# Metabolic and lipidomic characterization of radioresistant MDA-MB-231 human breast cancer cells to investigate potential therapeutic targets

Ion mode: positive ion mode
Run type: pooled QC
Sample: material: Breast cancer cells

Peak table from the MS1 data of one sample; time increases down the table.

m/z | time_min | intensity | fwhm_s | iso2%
585.1 | 0.11 | 1.9e4 | 5 | -
1034.1 | 0.11 | 1.8e4 | 1 | -
768.6 | 0.12 | 3.5e4 | 4 | -
684.1 | 0.12 | 2.5e4 | 11 | -
834.1 | 0.12 | 2.3e4 | 17 | -
670.4 | 0.12 | 2.2e4 | 2 | -
616.6 | 0.12 | 2.2e4 | 2 | -
732.0 | 0.12 | 2.1e4 | 1 | -
1045.9 | 0.12 | 1.8e4 | 1 | -
809.9 | 0.12 | 1.8e4 | 3 | -
630.7 | 0.12 | 1.7e4 | 1 | -
613.3 | 0.12 | 2.8e4 | 4 | -
986.3 | 0.12 | 2.5e4 | 6 | -
733.2 | 0.12 | 2.4e4 | 1 | -
641.1 | 0.12 | 2.3e4 | 4 | -
1034.7 | 0.12 | 2.2e4 | 3 | -
718.2 | 0.12 | 2.0e4 | 2 | -
831.3 | 0.12 | 2.0e4 | 11 | -
1015.3 | 0.12 | 1.9e4 | 1 | -
1043.7 | 0.12 | 1.8e4 | 6 | -
810.6 | 0.12 | 2.9e4 | 4 | -
895.2 | 0.12 | 2.6e4 | 4 | -
744.5 | 0.12 | 2.3e4 | 7 | -
797.9 | 0.12 | 2.2e4 | 3 | -
807.2 | 0.12 | 1.8e4 | 1 | -
1057.1 | 0.12 | 1.7e4 | 3 | -
1057.6 | 0.12 | 1.7e4 | 2 | -
759.8 | 0.12 | 3.5e4 | 3 | -
593.2 | 0.12 | 2.9e4 | 9 | -
686.0 | 0.12 | 2.0e4 | 3 | -
795.4 | 0.12 | 1.9e4 | 8 | -
1034.8 | 0.12 | 1.9e4 | 3 | -
791.3 | 0.12 | 1.9e4 | 4 | -
814.9 | 0.12 | 3.6e4 | 2 | -
823.9 | 0.12 | 2.5e4 | 5 | -
798.2 | 0.12 | 2.4e4 | 2 | -
575.8 | 0.12 | 1.9e4 | 1 | -
533.1 | 0.12 | 1.9e4 | 4 | -
1070.4 | 0.12 | 1.7e4 | 4 | -
600.7 | 0.13 | 2.3e4 | 6 | -
797.5 | 0.13 | 2.2e4 | 4 | -
780.5 | 0.13 | 2.1e4 | 5 | -
639.3 | 0.13 | 2.1e4 | 3 | -
616.8 | 0.13 | 1.9e4 | 7 | -
1098.7 | 0.13 | 1.8e4 | 2 | -
818.2 | 0.13 | 3.3e4 | 3 | -
811.6 | 0.13 | 2.4e4 | 3 | -
985.1 | 0.13 | 2.3e4 | 3 | -
822.4 | 0.13 | 2.2e4 | 8 | -
685.1 | 0.13 | 2.2e4 | 8 | -
830.9 | 0.13 | 2.0e4 | 12 | -
784.0 | 0.13 | 1.9e4 | 1 | -
623.2 | 0.13 | 1.9e4 | 5 | -
780.3 | 0.13 | 1.8e4 | 4 | -
638.9 | 0.13 | 1.8e4 | 4 | -
832.8 | 0.13 | 2.5e4 | 5 | -
687.9 | 0.13 | 2.3e4 | 7 | -
1036.5 | 0.13 | 2.1e4 | 1 | -
822.7 | 0.13 | 2.4e4 | 5 | -
616.0 | 0.13 | 1.9e4 | 10 | -
731.4 | 0.13 | 1.9e4 | 2 | -
767.4 | 0.13 | 1.8e4 | 1 | -
828.9 | 0.13 | 1.8e4 | 2 | -
719.8 | 0.13 | 1.8e4 | 2 | -
944.9 | 0.13 | 1.8e4 | 1 | -
1015.1 | 0.13 | 1.7e4 | 4 | -
532.2 | 0.13 | 3.3e4 | 6 | -
564.3 | 0.13 | 2.9e4 | 8 | -
783.7 | 0.13 | 2.6e4 | 4 | -
815.7 | 0.13 | 2.3e4 | 2 | -
826.4 | 0.13 | 2.1e4 | 5 | -
631.0 | 0.13 | 1.8e4 | 9 | -
775.9 | 0.13 | 1.8e4 | 1 | -
1044.6 | 0.13 | 1.8e4 | 2 | -
721.6 | 0.14 | 2.8e4 | 2 | -
625.0 | 0.14 | 2.4e4 | 2 | -
1042.4 | 0.14 | 2.4e4 | 2 | -
607.6 | 0.14 | 2.3e4 | 1 | -
522.3 | 0.14 | 2.1e4 | 3 | -
733.2 | 0.14 | 2.0e4 | 1 | -
1053.8 | 0.14 | 1.9e4 | 3 | -
685.2 | 0.14 | 1.9e4 | 3 | -
565.1 | 0.14 | 1.9e4 | 1 | -
1169.6 | 0.14 | 1.8e4 | 1 | -
842.7 | 0.14 | 1.8e4 | 1 | -
791.4 | 0.14 | 1.8e4 | 1 | -
796.7 | 0.14 | 2.6e4 | 5 | -
577.5 | 0.14 | 2.4e4 | 5 | -
485.0 | 0.14 | 1.8e4 | 5 | -
777.3 | 0.14 | 1.8e4 | 4 | -
626.9 | 0.14 | 2.7e4 | 11 | -
504.5 | 0.14 | 2.4e4 | 6 | -
718.3 | 0.14 | 2.4e4 | 5 | -
744.6 | 0.14 | 2.0e4 | 6 | -
984.3 | 0.14 | 2.0e4 | 4 | -
775.7 | 0.14 | 2.0e4 | 9 | -
1033.0 | 0.14 | 1.7e4 | 10 | -
821.2 | 0.14 | 2.7e4 | 3 | -
769.5 | 0.14 | 2.3e4 | 4 | -
562.7 | 0.14 | 2.2e4 | 1 | -
1055.9 | 0.14 | 2.2e4 | 3 | -
590.8 | 0.14 | 2.1e4 | 8 | -
810.1 | 0.14 | 2.0e4 | 1 | -
1032.9 | 0.14 | 1.9e4 | 2 | -
1086.4 | 0.14 | 1.7e4 | 4 | -
832.9 | 0.14 | 3.2e4 | 5 | -
704.5 | 0.14 | 2.7e4 | 3 | -
1035.2 | 0.14 | 2.6e4 | 2 | -
1041.4 | 0.14 | 2.1e4 | 8 | -
750.4 | 0.14 | 2.1e4 | 1 | -
792.7 | 0.14 | 2.1e4 | 4 | -
686.2 | 0.14 | 2.0e4 | 6 | -
735.6 | 0.14 | 2.0e4 | 6 | -
842.8 | 0.14 | 1.7e4 | 2 | -
733.5 | 0.15 | 3.5e4 | 2 | -
895.9 | 0.15 | 2.8e4 | 3 | -
796.1 | 0.15 | 2.4e4 | 3 | -
812.0 | 0.15 | 2.4e4 | 4 | -
772.8 | 0.15 | 2.2e4 | 7 | -
623.3 | 0.15 | 2.1e4 | 8 | -
1072.8 | 0.15 | 2.0e4 | 2 | -
781.6 | 0.15 | 2.0e4 | 1 | -
844.1 | 0.15 | 1.9e4 | 2 | -
628.1 | 0.15 | 1.9e4 | 4 | -
1009.7 | 0.15 | 3.6e4 | 5 | -
720.2 | 0.15 | 3.5e4 | 1 | -
815.2 | 0.15 | 3.0e4 | 8 | -
1039.1 | 0.15 | 2.3e4 | 1 | -
1041.8 | 0.15 | 2.0e4 | 6 | -
783.2 | 0.15 | 1.9e4 | 4 | -
592.0 | 0.15 | 1.9e4 | 5 | -
599.4 | 0.15 | 1.7e4 | 5 | -
808.2 | 0.15 | 1.7e4 | 1 | -
746.7 | 0.15 | 2.6e4 | 2 | -
816.4 | 0.15 | 2.6e4 | 2 | -
1168.6 | 0.15 | 2.2e4 | 2 | -
687.1 | 0.15 | 2.1e4 | 1 | -
633.1 | 0.15 | 1.9e4 | 1 | -
631.3 | 0.15 | 1.9e4 | 3 | -
1026.6 | 0.15 | 1.9e4 | 1 | -
639.5 | 0.15 | 1.8e4 | 1 | -
670.6 | 0.15 | 1.7e4 | 1 | -
720.7 | 0.15 | 3.7e4 | 1 | -
782.8 | 0.15 | 3.3e4 | 2 | -
565.1 | 0.15 | 1.9e4 | 5 | -
730.5 | 0.15 | 1.8e4 | 1 | -
1089.9 | 0.15 | 1.7e4 | 1 | -
566.7 | 0.15 | 1.7e4 | 2 | -
1036.6 | 0.15 | 2.9e4 | 4 | -
721.3 | 0.15 | 2.9e4 | 7 | -
985.2 | 0.15 | 2.4e4 | 5 | -
832.1 | 0.15 | 2.1e4 | 11 | -
822.9 | 0.15 | 2.1e4 | 1 | -
790.9 | 0.15 | 2.0e4 | 3 | -
1055.2 | 0.15 | 2.0e4 | 2 | -
1033.8 | 0.15 | 1.9e4 | 2 | -
1097.9 | 0.15 | 1.9e4 | 2 | -
642.8 | 0.15 | 1.8e4 | 10 | -
843.4 | 0.15 | 1.8e4 | 3 | -
1030.2 | 0.16 | 2.4e4 | 1 | -
707.6 | 0.16 | 2.1e4 | 5 | -
825.1 | 0.16 | 2.0e4 | 2 | -
704.5 | 0.16 | 2.8e4 | 1 | -
509.0 | 0.16 | 1.9e4 | 2 | -
1053.9 | 0.16 | 1.9e4 | 6 | -
815.6 | 0.16 | 2.2e4 | 1 | -
531.9 | 0.16 | 1.9e4 | 1 | -
761.1 | 0.16 | 3.5e4 | 1 | -
814.5 | 0.16 | 2.4e4 | 3 | -
797.0 | 0.17 | 2.0e4 | 1 | -
704.5 | 0.17 | 2.7e4 | 10 | -
798.3 | 0.17 | 2.1e4 | 3 | -
627.4 | 0.17 | 1.8e4 | 2 | -
806.8 | 0.17 | 1.7e4 | 1 | -
576.9 | 0.17 | 3.2e4 | 6 | -
609.4 | 0.17 | 2.8e4 | 2 | -
577.8 | 0.17 | 2.6e4 | 5 | -
484.9 | 0.17 | 2.4e4 | 5 | -
790.7 | 0.17 | 2.1e4 | 2 | -
944.1 | 0.17 | 2.1e4 | 4 | -
789.8 | 0.17 | 2.1e4 | 1 | -
707.4 | 0.17 | 1.9e4 | 2 | -
843.0 | 0.17 | 1.7e4 | 2 | -
578.2 | 0.18 | 3.2e4 | 2 | -
718.6 | 0.18 | 3.0e4 | 3 | -
508.6 | 0.18 | 2.8e4 | 6 | -
608.2 | 0.18 | 2.6e4 | 6 | -
805.8 | 0.18 | 2.0e4 | 5 | -
632.7 | 0.18 | 2.0e4 | 4 | -
599.1 | 0.18 | 2.0e4 | 4 | -
1034.5 | 0.18 | 1.9e4 | 2 | -
825.4 | 0.18 | 1.9e4 | 2 | -
749.0 | 0.18 | 1.8e4 | 2 | -
676.1 | 0.18 | 1.8e4 | 5 | -
614.8 | 0.18 | 2.1e4 | 6 | -
747.5 | 0.18 | 2.0e4 | 8 | -
687.1 | 0.18 | 2.0e4 | 5 | -
722.4 | 0.18 | 2.0e4 | 1 | -
823.3 | 0.18 | 2.0e4 | 5 | -
774.7 | 0.18 | 2.8e4 | 6 | -
